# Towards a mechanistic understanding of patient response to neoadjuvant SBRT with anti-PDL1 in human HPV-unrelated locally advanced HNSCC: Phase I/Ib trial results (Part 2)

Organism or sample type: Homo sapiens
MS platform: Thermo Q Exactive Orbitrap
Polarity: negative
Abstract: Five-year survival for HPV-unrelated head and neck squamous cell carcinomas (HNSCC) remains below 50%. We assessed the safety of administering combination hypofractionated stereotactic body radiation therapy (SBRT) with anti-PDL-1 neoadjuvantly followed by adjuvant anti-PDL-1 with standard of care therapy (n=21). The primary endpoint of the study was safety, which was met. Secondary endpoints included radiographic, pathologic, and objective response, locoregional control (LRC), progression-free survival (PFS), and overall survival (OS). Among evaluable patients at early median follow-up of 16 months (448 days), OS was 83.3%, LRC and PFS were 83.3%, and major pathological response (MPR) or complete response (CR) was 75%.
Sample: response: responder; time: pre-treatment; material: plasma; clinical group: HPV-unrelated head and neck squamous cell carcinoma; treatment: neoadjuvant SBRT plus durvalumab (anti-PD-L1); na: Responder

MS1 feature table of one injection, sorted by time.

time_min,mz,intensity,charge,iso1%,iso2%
4.15,94.028,4.4e4,-,-,-
4.15,191.056,2.8e4,-,-,-
4.15,193.072,2.8e4,-,-,-
4.15,151.061,2.5e4,-,-,-
4.15,152.938,2.3e4,-,-,-
4.15,218.963,1.5e4,-,-,-
4.15,190.061,1.4e4,-,-,-
4.15,172.051,1.4e4,-,-,-
4.15,199.062,1.1e4,-,-,-
4.15,142.061,1.1e4,-,-,-
4.15,196.072,1.0e4,-,-,-
4.15,142.948,9.5e3,-,-,-
4.15,125.071,9.4e3,-,-,-
4.15,114.055,9.0e3,-,-,-
4.15,230.104,8.9e3,-,-,-
4.15,116.078,8.8e3,-,-,-
4.15,299.958,7.4e3,-,-,-
4.17,140.001,9.3e3,-,-,-
4.17,122.043,8.5e3,-,-,-
4.18,402.994,1.2e4,-,-,-
4.18,145.922,6.6e3,-,-,-
4.18,137.045,2.3e4,-,-,-
4.18,141.984,1.2e4,-,-,-
4.18,142.982,7.5e3,-,-,-
4.19,121.039,9.5e4,-,-,-
4.19,178.061,4.0e4,-,-,-
4.19,194.056,1.6e4,-,-,-
4.19,167.056,1.3e4,-,-,-
4.19,163.966,1.2e4,-,-,-
4.19,92.013,1.0e4,-,-,-
4.19,145.097,8.9e3,-,-,-
4.19,156.943,8.4e3,-,-,-
4.19,125.928,7.4e3,-,-,-
4.19,208.921,7.0e3,-,-,-
4.20,135.030,2.3e4,-,-,-
4.21,149.034,1.7e4,-,-,-
4.21,174.933,9.9e3,-,-,-
4.21,184.889,9.6e3,-,-,-
4.21,156.997,6.8e3,-,-,-
4.21,118.968,8.9e3,-,-,-
4.21,153.041,8.1e3,-,-,-
4.21,155.056,5.6e3,-,-,-
4.23,174.888,1.8e4,-,-,-
4.23,131.045,1.0e4,-,-,-
4.23,155.946,9.4e3,-,-,-
4.23,338.988,9.4e3,-,-,-
4.23,256.865,9.0e3,-,-,-
4.23,119.034,8.9e3,-,-,-
4.23,108.027,8.3e3,-,-,-
4.23,133.922,8.3e3,-,-,-
4.25,377.005,7.8e3,-,-,-
4.25,154.050,6.1e3,-,-,-
4.25,125.023,5.3e3,-,-,-
4.26,158.046,6.3e3,-,-,-
4.26,130.956,7.6e3,-,-,-
4.26,207.088,5.8e3,-,-,-
4.27,151.025,6.5e3,-,-,-
4.27,142.974,5.5e3,-,-,-
4.27,171.040,5.2e3,-,-,-
4.28,148.014,7.9e3,-,-,-
4.28,184.985,7.2e3,-,-,-
4.28,144.110,6.2e3,-,-,-
4.28,125.059,5.6e3,-,-,-
4.28,116.042,5.1e3,-,-,-
4.29,115.002,8.7e3,-,-,-
4.29,173.056,6.7e3,-,-,-
4.29,100.924,6.2e3,-,-,-
4.30,294.831,7.4e3,-,-,-
4.30,312.927,5.8e3,-,-,-
4.30,203.904,4.9e3,-,-,-
4.32,156.943,5.1e3,-,-,-
4.33,129.018,1.2e4,-,-,-
4.33,144.044,6.6e3,-,-,-
4.33,173.117,5.7e3,-,-,-
4.33,206.905,5.0e3,-,-,-
4.34,161.011,6.9e3,-,-,-
4.34,178.858,5.9e3,-,-,-
4.35,115.001,6.2e3,-,-,-
4.35,123.008,6.0e3,-,-,-
4.35,106.003,5.7e3,-,-,-
4.35,189.041,5.6e3,-,-,-
4.36,130.086,5.9e3,-,-,-
4.36,183.066,5.8e3,-,-,-
4.36,93.000,5.6e3,-,-,-
4.36,214.859,5.5e3,-,-,-
4.36,83.012,5.2e3,-,-,-
4.36,154.050,4.8e3,-,-,-
4.37,136.897,1.1e4,-,-,-
4.37,145.061,6.2e3,-,-,-
4.37,133.059,5.3e3,-,-,-
4.38,246.939,6.1e3,-,-,-
4.40,131.045,9.0e3,-,-,-
4.40,130.956,6.2e3,-,-,-
4.40,126.038,5.9e3,-,-,-
4.40,169.122,4.2e3,-,-,-
4.41,129.018,1.2e4,-,-,-
4.42,131.045,7.1e3,-,-,-
4.42,124.058,5.3e3,-,-,-
4.43,150.001,6.2e3,-,-,-
4.43,150.961,5.9e3,-,-,-
